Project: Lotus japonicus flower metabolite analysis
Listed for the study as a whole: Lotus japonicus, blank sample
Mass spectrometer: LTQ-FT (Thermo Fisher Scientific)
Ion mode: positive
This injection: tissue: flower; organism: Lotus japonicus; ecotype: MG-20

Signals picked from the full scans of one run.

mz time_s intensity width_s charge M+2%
433.105 1753 2.8e3 9 - -
249.205 1754 1.3e4 8 - -
757.172 1754 1.2e4 6 - -
757.272 1754 1.0e4 10 - -
758.286 1754 5.0e3 7 - -
756.993 1754 4.8e3 8 3 -
465.173 1755 1.9e4 7 - -
784.177 1755 9.8e3 9 - -
756.950 1755 5.8e3 7 - -
776.670 1755 5.2e3 8 - -
1221.386 1756 1.6e4 11 - -
460.209 1756 1.6e4 9 - -
266.232 1756 1.2e4 7 - -
1156.305 1756 9.2e3 6 - -
418.600 1757 1.1e4 8 - -
859.249 1758 1.9e4 8 1 -
857.144 1758 6.4e3 6 - -
767.707 1759 6.6e3 8 - -
801.181 1760 7.7e3 14 - -
1375.892 1761 7.3e3 8 - -
777.171 1761 4.4e3 9 - -
249.205 1761 1.2e4 10 - -
510.486 1761 1.1e4 9 - -
510.499 1761 9.1e3 13 - -
757.036 1761 6.6e3 21 - -
756.962 1761 5.9e3 10 3 -
1154.244 1761 5.6e3 13 - -
757.175 1762 1.3e4 18 1 34
1081.324 1762 7.9e3 10 - -
757.057 1762 7.2e3 20 - -
756.850 1762 4.7e3 7 - -
756.985 1762 4.3e3 14 2 -
757.156 1763 1.4e4 21 - -
757.280 1763 1.2e4 21 1 -
757.361 1763 9.8e3 9 - -
761.229 1763 9.6e3 10 - -
757.126 1763 9.4e3 19 1 -
758.125 1763 7.1e3 17 - -
757.065 1763 6.8e3 14 3 -
756.999 1763 5.1e3 11 3 -
756.745 1763 4.3e3 6 3 -
766.232 1764 1.2e4 13 - -
756.728 1764 9.0e3 11 3 -
756.935 1764 5.8e3 8 2 -
757.465 1764 5.7e3 16 - -
756.716 1765 1.8e4 11 1 -
765.204 1765 8.5e3 9 2 -
758.179 1765 6.2e3 14 - -
510.158 1765 5.8e3 6 - -
758.338 1765 5.8e3 8 - -
756.693 1765 5.6e3 14 - -
757.432 1765 5.6e3 10 - -
757.497 1765 4.9e3 6 - -
758.313 1765 3.9e3 20 - -
765.244 1766 1.9e4 11 2 -
757.530 1766 5.2e3 9 - -
777.195 1767 1.8e4 19 - -
510.164 1767 1.1e4 14 - -
510.152 1767 7.5e3 13 - -
758.154 1767 6.5e3 25 - -
757.476 1767 4.8e3 7 - -
757.573 1767 4.5e3 11 - -
1155.802 1768 1.4e4 20 - -
952.259 1768 1.1e4 6 - -
758.300 1768 6.9e3 6 - -
767.707 1768 6.7e3 8 - -
757.372 1768 6.5e3 23 - -
756.974 1768 5.5e3 7 3 -
758.292 1768 5.3e3 7 - -
776.168 1769 8.1e3 22 - -
370.165 1769 6.1e3 8 - -
758.165 1770 5.3e3 22 - -
842.174 1773 6.6e3 7 - -
379.100 1776 1.7e4 7 - -
730.256 1776 1.7e4 7 - -
557.198 1776 1.5e4 10 1 -
374.139 1776 9.7e3 8 - -
357.118 1776 6.7e3 9 - -
691.212 1776 4.8e3 5 - -
379.094 1776 2.6e3 8 - -
284.205 1777 3.4e3 9 - -
252.216 1778 5.4e3 7 - -
328.232 1778 3.9e3 17 - -
561.194 1779 6.3e3 11 - -
224.185 1779 3.1e3 15 - -
521.202 1780 4.6e3 11 - -
765.184 1781 8.4e3 10 - -
903.286 1782 1.8e4 8 1 -
344.228 1782 5.4e3 35 - -
827.155 1782 2.6e3 7 - -
700.281 1784 1.3e4 7 1 -
271.188 1784 2.5e3 8 - -
579.171 1785 2.7e3 8 - -
404.155 1786 6.7e3 9 - -
284.206 1786 5.1e3 13 - -
300.201 1786 3.9e3 10 - -
705.236 1786 2.8e3 10 - -
252.216 1787 4.5e3 7 - -
250.209 1787 2.7e3 24 - -
409.110 1787 2.6e3 7 - -
859.250 1789 1.8e4 11 1 -
649.137 1789 7.3e3 7 - -
881.231 1789 4.9e3 11 - -
548.197 1790 1.7e4 8 1 -
787.229 1790 1.5e4 8 1 -
809.210 1790 2.3e3 8 - -
371.174 1792 2.9e3 9 - -
249.204 1793 7.2e3 10 - -
283.175 1793 3.6e3 12 - -
353.144 1793 2.9e3 10 - -
370.165 1794 3.9e3 9 - -
437.096 1794 3.5e3 10 - -
1221.993 1794 3.3e3 10 - -
375.126 1795 4.9e3 12 - -
496.239 1796 4.8e3 5 - -
870.265 1796 3.5e3 5 - -
252.216 1796 3.3e3 19 - -
263.148 1797 8.2e3 7 - -
391.284 1797 3.6e3 6 - -
267.235 1798 2.9e3 18 - -
970.211 1799 4.8e3 9 - -
639.346 1800 3.6e3 6 - -
300.201 1801 3.9e3 35 - -
249.205 1802 1.5e4 54 - -
295.266 1802 5.0e3 5 - -
328.233 1802 3.8e3 29 - -
294.263 1805 1.9e4 37 - -
845.234 1805 6.1e3 12 1 -
271.188 1805 4.3e3 19 - -
391.284 1805 4.3e3 15 - -
382.170 1805 3.5e3 8 - -
758.249 1806 5.4e3 6 - -
931.270 1806 4.7e3 10 - -
223.431 1808 2.3e3 7 - -
851.221 1810 1.9e4 10 1 -
294.263 1812 1.7e4 11 1 -
406.207 1812 1.1e4 8 - -
570.218 1812 8.4e3 6 - -
406.244 1812 4.0e3 6 - -
788.246 1813 6.3e3 8 - -
870.263 1813 5.4e3 6 - -
859.250 1814 1.6e4 6 - -
252.216 1814 4.8e3 18 - -
873.266 1814 3.9e3 12 - -
940.269 1814 3.6e3 5 - -
327.201 1814 3.5e3 4 - -
565.050 1815 8.3e3 7 - -
1221.352 1815 4.4e3 5 - -
284.206 1815 4.4e3 6 - -
1326.359 1817 1.5e4 7 - -
643.150 1817 1.2e4 7 - -
741.119 1818 1.5e4 5 - -
266.232 1818 1.5e4 52 - -
1015.105 1818 1.1e4 5 - -
271.188 1818 5.9e3 11 - -
500.071 1819 1.5e4 7 2 -
1006.244 1819 1.4e4 7 - -
1309.331 1819 9.4e3 5 - -
962.217 1820 1.4e4 20 1 -
481.119 1821 9.3e3 4 - -
1442.194 1821 8.5e3 15 - -
481.065 1821 8.2e3 12 - -
481.060 1821 5.4e3 19 - -
480.950 1821 3.7e3 5 - -
526.155 1821 1.3e4 7 - -
481.076 1821 1.0e4 15 - -
481.072 1821 8.5e3 12 - -
481.136 1821 6.9e3 10 - -
481.056 1821 6.6e3 16 - -
481.114 1822 1.1e4 16 - -
484.105 1822 8.3e3 14 - -
481.028 1822 4.5e3 11 - -
319.041 1823 5.3e3 17 - -
481.157 1823 5.2e3 13 - -
481.040 1823 4.7e3 14 - -
962.096 1823 4.2e3 8 - -
481.164 1823 3.4e3 8 - -
481.078 1824 1.0e4 16 - -
481.148 1824 4.3e3 16 - -
481.012 1824 4.2e3 8 - -
320.048 1826 6.5e3 12 - -
249.206 1827 1.5e4 8 - -
1444.290 1827 1.3e4 18 - -
961.099 1827 4.8e3 16 - -
1460.756 1828 1.4e4 16 - -
294.263 1828 9.5e3 5 - -
1458.806 1828 8.9e3 8 - -
481.116 1828 8.5e3 9 - -
481.126 1828 7.7e3 18 - -
481.132 1828 5.5e3 18 - -
1442.341 1828 4.6e3 6 - -
481.069 1829 6.3e3 20 - -
481.193 1829 3.1e3 5 - -
959.171 1830 1.2e4 17 1 -
1221.713 1830 1.1e4 8 - -
479.082 1830 7.8e3 18 - -
271.187 1830 6.5e3 13 - -
481.128 1830 6.2e3 13 - -
983.132 1832 1.9e4 10 1 34
1463.264 1832 1.6e4 8 1 -
